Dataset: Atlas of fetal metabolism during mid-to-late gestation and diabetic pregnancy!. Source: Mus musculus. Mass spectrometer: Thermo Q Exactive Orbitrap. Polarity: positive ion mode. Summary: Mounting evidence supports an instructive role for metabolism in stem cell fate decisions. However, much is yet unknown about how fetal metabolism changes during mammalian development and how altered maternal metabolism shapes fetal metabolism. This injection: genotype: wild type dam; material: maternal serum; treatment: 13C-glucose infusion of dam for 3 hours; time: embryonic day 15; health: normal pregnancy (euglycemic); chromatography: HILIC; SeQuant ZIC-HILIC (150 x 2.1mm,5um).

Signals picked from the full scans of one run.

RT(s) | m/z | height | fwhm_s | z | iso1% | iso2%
696 | 380.8929 | 6.9e3 | 14 | - | - | -
700 | 284.1959 | 4.0e4 | 65 | - | - | -
700 | 158.9218 | 1.1e4 | 17 | - | - | -
700 | 318.9377 | 8.9e3 | 14 | - | - | -
700 | 261.1201 | 8.6e3 | 28 | - | - | -
700 | 322.9088 | 8.6e3 | 14 | - | - | -
700 | 313.9823 | 8.5e3 | 17 | - | - | -
700 | 400.8861 | 7.8e3 | 14 | - | - | -
700 | 297.9604 | 7.4e3 | 21 | - | - | -
700 | 302.9160 | 6.5e3 | 14 | - | - | -
700 | 216.1702 | 6.1e3 | 14 | - | - | -
700 | 375.9375 | 5.3e3 | 14 | - | - | -
700 | 144.1380 | 5.0e3 | 14 | - | - | -
703 | 325.1593 | 1.4e4 | 18 | - | - | -
703 | 236.0724 | 7.9e3 | 24 | - | - | -
707 | 345.0477 | 2.2e4 | 51 | - | - | -
710 | 289.0525 | 4.5e4 | 61 | - | - | -
710 | 439.2015 | 3.7e4 | 28 | - | - | -
710 | 372.2148 | 2.6e4 | 24 | - | - | -
710 | 383.1019 | 2.6e4 | 37 | - | - | -
710 | 428.2741 | 1.4e4 | 48 | - | - | -
714 | 147.1298 | 3.1e5 | 20 | 1 | 12 | -
714 | 147.1005 | 9.2e4 | 20 | - | - | -
714 | 246.1804 | 8.2e4 | 21 | - | - | -
714 | 267.0706 | 7.0e4 | 34 | - | - | -
714 | 361.1203 | 6.7e4 | 37 | 1 | 36 | 22
714 | 435.1587 | 3.8e4 | 31 | - | - | -
714 | 130.0464 | 3.8e4 | 20 | - | - | -
714 | 279.2017 | 3.6e4 | 27 | - | - | -
714 | 204.1337 | 3.4e4 | 21 | - | - | -
714 | 317.2171 | 2.6e4 | 27 | - | - | -
714 | 130.1031 | 2.3e4 | 20 | - | - | -
714 | 169.0358 | 2.1e4 | 24 | - | - | -
714 | 225.0895 | 1.7e4 | 34 | - | - | -
714 | 505.2679 | 1.7e4 | 17 | - | - | -
714 | 130.0819 | 1.6e4 | 17 | - | - | -
714 | 353.1549 | 1.5e4 | 20 | - | - | -
714 | 474.1705 | 1.3e4 | 14 | - | - | -
714 | 158.0959 | 1.2e4 | 182 | - | - | -
714 | 291.0779 | 1.0e4 | 24 | - | - | -
714 | 293.2750 | 9.8e3 | 17 | - | - | -
717 | 337.1808 | 2.3e5 | 27 | 1 | 13 | -
717 | 84.0811 | 2.3e5 | 24 | - | - | -
717 | 185.0682 | 2.0e5 | 27 | 1 | 7 | 6
717 | 129.1021 | 1.8e5 | 24 | 1 | 17 | -
717 | 391.1840 | 1.1e5 | 24 | 1 | 18 | -
717 | 475.1676 | 5.6e4 | 30 | - | - | -
717 | 207.0500 | 5.4e4 | 51 | - | - | -
717 | 340.1888 | 3.5e4 | 27 | - | - | -
717 | 112.0757 | 3.2e4 | 24 | - | - | -
717 | 483.2861 | 3.0e4 | 20 | - | - | -
717 | 447.0321 | 2.9e4 | 44 | - | - | -
717 | 74.0236 | 2.9e4 | 24 | - | - | -
717 | 609.3852 | 2.6e4 | 14 | - | - | -
717 | 413.1766 | 2.5e4 | 24 | - | - | -
717 | 555.1337 | 2.1e4 | 24 | - | - | -
717 | 515.1601 | 2.1e4 | 24 | - | - | -
717 | 402.1630 | 2.1e4 | 54 | - | - | -
717 | 527.2494 | 2.1e4 | 27 | - | - | -
717 | 493.1783 | 2.0e4 | 17 | - | - | -
717 | 375.1366 | 1.7e4 | 34 | - | - | -
717 | 131.0831 | 1.7e4 | 24 | - | - | -
717 | 397.1905 | 1.7e4 | 20 | - | - | -
717 | 335.1856 | 1.6e4 | 20 | - | - | -
717 | 501.1640 | 1.6e4 | 27 | - | - | -
717 | 101.1075 | 1.5e4 | 17 | - | - | -
717 | 331.1725 | 1.4e4 | 31 | - | - | -
717 | 631.3663 | 1.3e4 | 17 | - | - | -
717 | 385.2428 | 1.2e4 | 27 | - | - | -
717 | 173.0805 | 9.8e3 | 28 | - | - | -
721 | 147.0880 | 1.4e5 | 20 | - | - | -
721 | 147.1379 | 1.2e5 | 24 | - | - | -
721 | 359.1627 | 8.7e4 | 41 | 1 | 17 | -
721 | 174.1233 | 7.6e4 | 24 | - | - | -
721 | 413.1638 | 4.8e4 | 27 | - | - | -
721 | 212.0614 | 3.5e4 | 95 | - | - | -
721 | 130.0809 | 2.8e4 | 20 | - | - | -
721 | 347.0730 | 2.3e4 | 54 | - | - | -
721 | 169.1523 | 2.0e4 | 30 | - | - | -
721 | 463.2799 | 2.0e4 | 17 | - | - | -
721 | 128.0705 | 1.8e4 | 207 | - | - | -
721 | 273.0674 | 1.8e4 | 50 | - | - | -
721 | 457.1394 | 1.6e4 | 27 | - | - | -
721 | 195.0907 | 1.4e4 | 34 | - | - | -
721 | 416.0264 | 1.4e4 | 57 | - | - | -
721 | 431.0103 | 1.2e4 | 37 | - | - | -
721 | 615.1189 | 1.2e4 | 30 | - | - | -
721 | 150.0265 | 8.9e3 | 27 | - | - | -
724 | 257.1522 | 1.4e5 | 58 | 1 | 11 | -
724 | 267.0615 | 3.4e4 | 38 | - | - | -
724 | 212.0836 | 3.2e4 | 37 | - | - | -
724 | 380.1810 | 2.0e4 | 27 | - | - | -
724 | 167.0809 | 1.6e4 | 44 | - | - | -
724 | 170.0911 | 1.3e4 | 27 | - | - | -
727 | 173.1090 | 4.2e4 | 48 | - | - | -
727 | 148.1364 | 2.3e4 | 20 | - | - | -
727 | 207.0914 | 2.0e4 | 54 | - | - | -
727 | 351.0444 | 1.6e4 | 57 | - | - | -
727 | 130.0497 | 1.4e4 | 249 | - | - | -
731 | 147.0911 | 8.4e4 | 30 | - | - | -
731 | 363.0452 | 1.6e4 | 172 | - | - | -
731 | 385.0278 | 8.9e3 | 13 | - | - | -
734 | 369.0549 | 3.8e4 | 54 | - | - | -
734 | 311.0343 | 1.3e4 | 88 | - | - | -
734 | 368.0585 | 1.3e4 | 27 | - | - | -
734 | 211.0639 | 9.9e3 | 40 | - | - | -
737 | 212.1776 | 3.7e4 | 47 | - | - | -
737 | 469.0140 | 2.0e4 | 71 | - | - | -
741 | 175.1122 | 2.3e5 | 27 | - | - | -
741 | 175.1788 | 2.3e5 | 13 | 1 | 15 | -
741 | 175.0551 | 2.2e5 | 13 | 1 | 13 | -
741 | 175.1340 | 1.0e5 | 23 | - | - | -
741 | 175.1084 | 7.8e4 | 37 | - | - | -
741 | 175.1503 | 7.4e4 | 40 | - | - | -
741 | 175.1059 | 6.6e4 | 23 | - | - | -
741 | 321.2234 | 2.2e4 | 20 | - | - | -
741 | 171.1375 | 1.5e4 | 110 | - | - | -
741 | 285.0683 | 1.4e4 | 67 | - | - | -
741 | 447.3451 | 1.3e4 | 78 | - | - | -
744 | 349.2293 | 2.4e5 | 17 | 1 | 16 | -
744 | 343.2051 | 8.2e4 | 20 | - | - | -
744 | 365.1871 | 6.2e4 | 23 | - | - | -
744 | 70.0650 | 5.9e4 | 23 | - | - | -
744 | 295.0767 | 5.1e4 | 23 | - | - | -
744 | 130.0972 | 4.3e4 | 27 | - | - | -
744 | 212.0146 | 3.6e4 | 33 | - | - | -
744 | 179.1314 | 2.9e4 | 30 | - | - | -
744 | 152.1278 | 2.8e4 | 293 | - | - | -
744 | 317.0587 | 2.4e4 | 17 | - | - | -
744 | 179.0901 | 2.1e4 | 27 | - | - | -
744 | 393.1927 | 1.9e4 | 13 | - | - | -
744 | 368.1948 | 1.6e4 | 20 | - | - | -
744 | 389.1263 | 1.6e4 | 13 | - | - | -
744 | 157.1081 | 1.5e4 | 37 | - | - | -
744 | 180.0738 | 1.4e4 | 13 | - | - | -
744 | 290.2680 | 1.1e4 | 205 | - | - | -
744 | 168.0685 | 1.1e4 | 307 | - | - | -
744 | 200.1832 | 9.7e3 | 233 | - | - | -
748 | 175.0940 | 3.2e5 | 27 | 1 | 8 | -
748 | 175.1106 | 2.8e5 | 30 | - | - | -
748 | 158.0920 | 1.8e5 | 27 | 1 | 9 | -
748 | 219.0822 | 1.2e5 | 27 | - | - | -
748 | 371.2113 | 1.2e5 | 17 | - | - | -
748 | 178.1285 | 1.1e5 | 30 | - | - | -
748 | 175.1036 | 1.1e5 | 23 | - | - | -
748 | 219.1081 | 9.8e4 | 23 | - | - | -
748 | 175.1309 | 7.6e4 | 27 | - | - | -
748 | 213.0742 | 5.2e4 | 23 | - | - | -
748 | 213.0937 | 2.5e4 | 250 | - | - | -
748 | 235.0558 | 2.1e4 | 20 | - | - | -
748 | 408.1872 | 1.8e4 | 17 | - | - | -
748 | 87.0788 | 1.5e4 | 23 | - | - | -
748 | 100.1123 | 1.4e4 | 246 | - | - | -
748 | 193.1331 | 1.0e4 | 236 | - | - | -
748 | 244.1900 | 8.7e3 | 40 | - | - | -
751 | 175.0997 | 3.4e4 | 27 | - | - | -
751 | 201.1153 | 2.0e4 | 30 | - | - | -
751 | 176.0945 | 1.6e4 | 20 | - | - | -
751 | 243.1366 | 1.5e4 | 33 | - | - | -
751 | 123.0552 | 1.4e4 | 332 | - | - | -
751 | 212.1081 | 1.1e4 | 232 | - | - | -
751 | 177.1116 | 1.0e4 | 226 | - | - | -
751 | 175.2199 | 1.0e4 | 23 | - | - | -
751 | 284.2938 | 9.1e3 | 219 | - | - | -
754 | 231.0686 | 3.8e4 | 92 | - | - | -
754 | 212.1030 | 2.3e4 | 169 | - | - | -
754 | 142.0860 | 1.6e4 | 242 | - | - | -
754 | 172.0965 | 1.5e4 | 266 | - | - | -
754 | 176.0917 | 1.4e4 | 212 | - | - | -
754 | 168.1226 | 1.2e4 | 242 | - | - | -
757 | 253.0955 | 1.9e4 | 44 | - | - | -
757 | 174.1274 | 1.2e4 | 222 | - | - | -
761 | 144.9818 | 3.3e4 | 289 | - | - | -
761 | 280.1614 | 1.2e4 | 239 | - | - | -
761 | 167.1063 | 8.3e3 | 219 | - | - | -
761 | 147.1370 | 7.6e3 | 17 | - | - | -
761 | 205.1179 | 7.6e3 | 202 | - | - | -
764 | 212.0584 | 2.6e4 | 47 | - | - | -
764 | 432.2364 | 1.2e4 | 184 | - | - | -
764 | 173.1361 | 9.9e3 | 209 | - | - | -
764 | 139.0499 | 9.4e3 | 212 | - | - | -
764 | 144.1380 | 8.1e3 | 212 | - | - | -
767 | 189.1053 | 5.2e4 | 34 | - | - | -
767 | 189.0651 | 5.0e4 | 24 | - | - | -
767 | 144.1128 | 3.5e4 | 31 | - | - | -
767 | 189.1430 | 3.4e4 | 27 | - | - | -
767 | 189.1413 | 3.0e4 | 27 | - | - | -
767 | 400.2215 | 3.0e4 | 24 | - | - | -
767 | 158.0808 | 1.9e4 | 273 | - | - | -
767 | 189.1702 | 1.3e4 | 17 | - | - | -
767 | 233.1237 | 1.2e4 | 13 | - | - | -
767 | 189.1481 | 1.1e4 | 59 | - | - | -
767 | 134.0446 | 9.5e3 | 206 | - | - | -
767 | 238.1792 | 8.5e3 | 202 | - | - | -
767 | 332.1842 | 8.0e3 | 209 | - | - | -
767 | 136.0615 | 7.4e3 | 27 | - | - | -
771 | 211.1161 | 7.5e4 | 24 | - | - | -
771 | 190.1313 | 6.5e4 | 31 | - | - | -
771 | 212.1259 | 3.3e4 | 47 | - | - | -
771 | 313.9822 | 2.5e4 | 156 | - | - | -
